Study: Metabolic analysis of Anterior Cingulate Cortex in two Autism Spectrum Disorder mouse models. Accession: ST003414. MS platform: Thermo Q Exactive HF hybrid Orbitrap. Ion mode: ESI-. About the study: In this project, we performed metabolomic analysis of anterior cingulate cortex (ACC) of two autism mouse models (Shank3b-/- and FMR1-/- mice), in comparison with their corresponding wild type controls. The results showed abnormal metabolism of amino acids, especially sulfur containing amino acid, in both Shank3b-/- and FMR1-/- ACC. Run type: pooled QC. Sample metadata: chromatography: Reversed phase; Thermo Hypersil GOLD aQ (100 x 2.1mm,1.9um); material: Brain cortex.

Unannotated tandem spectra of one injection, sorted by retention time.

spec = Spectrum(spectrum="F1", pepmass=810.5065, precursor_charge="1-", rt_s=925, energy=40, mz_values=[78.959, 302.312, 327.233, 302.270, 303.236, 810.497, 101.131, 73.063, 134.969, 339.049], intensity_values=[1000, 915, 864, 861, 818, 511, 410, 396, 386, 384])

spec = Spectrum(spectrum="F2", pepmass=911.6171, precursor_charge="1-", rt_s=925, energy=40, mz_values=[851.592, 302.305, 607.377, 302.272, 309.230, 381.164, 400.709, 333.134], intensity_values=[1000, 977, 791, 710, 471, 471, 425, 403])

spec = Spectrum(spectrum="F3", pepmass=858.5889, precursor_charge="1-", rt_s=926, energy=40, mz_values=[302.282, 448.975, 744.976, 605.673], intensity_values=[1000, 374, 363, 335])

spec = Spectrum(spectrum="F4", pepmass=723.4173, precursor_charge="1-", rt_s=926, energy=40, mz_values=[479.198, 302.282, 723.410, 580.958, 198.980], intensity_values=[1000, 792, 215, 196, 195])

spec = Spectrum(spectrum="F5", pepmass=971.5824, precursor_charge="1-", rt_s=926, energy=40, mz_values=[302.306, 911.565, 302.272, 496.659, 158.077, 271.809, 130.006, 101.985, 272.301], intensity_values=[1000, 872, 740, 612, 508, 494, 453, 412, 405])

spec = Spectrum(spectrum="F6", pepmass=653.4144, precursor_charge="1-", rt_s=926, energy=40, mz_values=[409.192, 302.286, 653.409, 371.858, 238.789, 93.930], intensity_values=[1000, 839, 656, 216, 203, 142])

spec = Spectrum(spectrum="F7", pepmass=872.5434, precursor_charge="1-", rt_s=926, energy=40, mz_values=[302.306, 283.268, 790.536, 78.959], intensity_values=[1000, 793, 615, 604])

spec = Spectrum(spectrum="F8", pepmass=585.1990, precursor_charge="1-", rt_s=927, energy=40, mz_values=[200.859, 302.283, 99.926, 96.960, 336.237, 394.764], intensity_values=[1000, 666, 533, 468, 151, 145])

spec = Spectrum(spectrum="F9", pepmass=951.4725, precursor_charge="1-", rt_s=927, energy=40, mz_values=[302.300, 951.482, 78.959, 562.312], intensity_values=[1000, 393, 237, 224])

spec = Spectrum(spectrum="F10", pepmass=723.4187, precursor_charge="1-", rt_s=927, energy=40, mz_values=[302.306, 302.270, 92.919, 587.579], intensity_values=[1000, 403, 391, 387])

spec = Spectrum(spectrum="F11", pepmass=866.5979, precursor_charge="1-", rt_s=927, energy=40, mz_values=[302.295, 78.959, 866.596, 792.545, 208.763], intensity_values=[1000, 496, 412, 410, 392])

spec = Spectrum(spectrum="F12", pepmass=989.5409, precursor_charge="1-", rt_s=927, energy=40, mz_values=[501.092, 302.278, 745.307, 727.305, 80.956, 236.862, 125.058, 164.898], intensity_values=[1000, 362, 206, 191, 127, 126, 120, 109])
